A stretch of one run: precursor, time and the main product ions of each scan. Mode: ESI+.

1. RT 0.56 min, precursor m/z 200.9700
190.989:100 162.994:27 134.999:27 200.973:24 153.010:12 172.978:11 84.960:5 128.020:5 116.988:4 144.983:3

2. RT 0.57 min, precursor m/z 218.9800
190.989:100 200.973:84 84.960:22 162.994:19 134.999:17 172.943:16 172.978:11 190.954:10 154.933:8 153.010:6 182.963:5

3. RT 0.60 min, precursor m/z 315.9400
80.948:100 82.945:76 292.927:25 250.486:5 139.528:4 78.314:4

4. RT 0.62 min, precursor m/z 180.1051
180.105:100 96.995:16 80.948:12 100.024:10 118.035:4 161.940:2 162.091:2 115.006:2 82.014:1 78.985:1 82.945:1 121.065:1

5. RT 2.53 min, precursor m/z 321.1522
303.141:100 321.150:69

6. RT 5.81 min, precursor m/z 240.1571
240.157:100 89.060:4 208.132:3 223.134:3 177.127:3 211.110:3 139.075:2 205.087:2 208.098:2 205.122:2 222.120:2 117.055:2 222.149:2 194.118:2

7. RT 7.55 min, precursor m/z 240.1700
164.079:100 106.037:76 105.034:71 163.076:30 117.091:3

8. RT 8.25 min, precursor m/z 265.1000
193.083:100 219.090:90 237.101:54 149.023:49 95.086:38 81.070:33 109.101:32 234.194:30 107.086:30

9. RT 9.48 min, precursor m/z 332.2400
332.237:100 219.175:66 114.128:25

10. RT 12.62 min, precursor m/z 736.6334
736.633:100 455.361:23 457.377:21

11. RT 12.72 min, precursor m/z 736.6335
736.634:100 455.361:26 457.377:21

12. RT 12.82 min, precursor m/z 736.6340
736.634:100 455.361:21 457.377:21

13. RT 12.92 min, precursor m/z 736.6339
736.634:100 455.361:24 457.377:23

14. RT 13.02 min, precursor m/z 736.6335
736.634:100 455.361:23 457.377:23

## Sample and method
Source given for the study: environmental samples
Acquired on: Q Exactive
Sample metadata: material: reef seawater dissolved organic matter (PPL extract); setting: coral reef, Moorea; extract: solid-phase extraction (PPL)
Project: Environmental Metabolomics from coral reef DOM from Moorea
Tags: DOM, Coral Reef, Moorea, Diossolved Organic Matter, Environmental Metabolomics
